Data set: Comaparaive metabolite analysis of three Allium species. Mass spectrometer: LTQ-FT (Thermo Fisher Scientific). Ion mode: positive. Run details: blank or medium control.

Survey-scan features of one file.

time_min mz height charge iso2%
13.63 376.046 5.2e3 - -
13.66 272.011 1.7e4 - -
13.66 324.207 1.0e4 - -
13.66 143.118 9.2e3 - -
13.69 142.097 2.5e4 - -
13.69 250.990 2.5e4 - -
13.69 610.293 1.2e4 - -
13.75 224.186 1.9e4 - -
13.75 320.030 1.0e4 - -
13.78 227.983 4.4e4 - -
13.78 275.006 1.3e4 - -
13.81 266.232 4.5e4 - -
13.81 554.144 6.1e3 - -
13.84 249.206 2.9e4 - -
13.87 540.611 2.8e4 - -
13.87 232.980 2.5e4 - -
13.87 810.430 1.5e4 - -
13.87 376.032 1.1e4 - -
13.87 584.203 1.0e4 - -
13.90 224.185 1.6e4 - -
13.90 224.008 6.9e3 - -
13.93 195.088 2.4e4 - -
13.93 1146.748 1.7e4 - -
13.93 1120.723 1.6e4 - -
13.93 508.187 1.4e4 - -
13.96 236.164 2.2e4 - -
13.96 199.988 1.3e4 - -
13.99 279.159 1.3e4 - -
14.02 353.022 2.0e4 - -
14.02 241.074 1.6e4 - -
14.06 386.015 2.9e4 - -
14.09 190.071 1.3e4 - -
14.09 182.985 1.2e4 - -
14.09 208.082 1.1e4 - -
14.12 142.097 4.3e4 - -
14.12 376.028 1.6e4 - -
14.15 266.232 4.7e4 - -
14.15 381.035 1.3e4 - -
14.18 272.011 1.6e4 - -
14.21 227.983 4.2e4 - -
14.21 227.984 7.4e3 - -
14.27 267.236 1.4e4 - -
14.30 811.435 1.1e4 - -
14.30 376.045 9.2e3 - -
14.33 1495.670 1.3e4 - -
14.33 610.259 1.0e4 - -
14.33 469.360 7.6e3 - -
14.36 810.949 8.9e3 - -
14.39 224.185 2.7e4 - -
14.39 223.015 1.1e4 - -
14.39 207.159 1.1e4 - -
14.42 818.410 1.3e4 - -
14.45 613.597 1.5e4 3 -
14.48 307.998 1.7e4 - -
14.48 380.022 6.3e3 - -
14.51 427.041 1.3e4 - -
14.51 628.210 1.1e4 - -
14.54 812.416 1.7e4 - -
14.54 482.153 1.3e4 - -
14.54 508.188 9.1e3 - -
14.57 470.356 1.8e4 - -
14.57 199.988 1.4e4 - -
14.57 272.011 1.1e4 - -
14.60 142.097 3.5e4 - -
14.60 308.995 1.1e4 - -
14.63 227.983 4.7e4 - -
14.63 208.082 1.9e4 - -
14.66 613.163 1.1e4 - -
14.69 190.071 1.1e4 - -
14.69 378.029 6.6e3 - -
14.72 142.097 3.7e4 - -
14.75 266.233 4.9e4 - -
14.75 195.087 2.4e4 - -
14.75 810.447 1.1e4 - -
14.78 1147.753 1.5e4 - -
14.81 353.022 1.6e4 - -
14.81 223.063 1.4e4 - -
14.81 628.220 1.2e4 - -
14.84 302.020 2.8e4 - -
14.84 427.041 2.2e4 - -
14.84 282.101 2.2e4 - -
14.84 432.020 1.4e4 - -
14.84 190.071 1.1e4 - -
14.84 305.003 8.3e3 - -
14.87 811.917 4.2e4 - -
14.87 381.017 1.3e4 - -
14.90 235.183 1.8e4 - -
14.90 389.111 1.6e4 - -
14.90 380.023 8.7e3 - -
14.93 142.097 3.5e4 - -
14.98 227.983 3.6e4 - -
15.01 195.088 2.4e4 - -
15.07 236.184 3.0e4 - -
15.07 224.186 2.2e4 - -
15.07 610.293 1.9e4 - -
15.07 294.264 1.8e4 - -
15.10 540.945 2.2e4 - -
15.13 482.153 9.8e3 - -
15.16 508.188 1.2e4 - -
15.16 555.182 8.6e3 - -
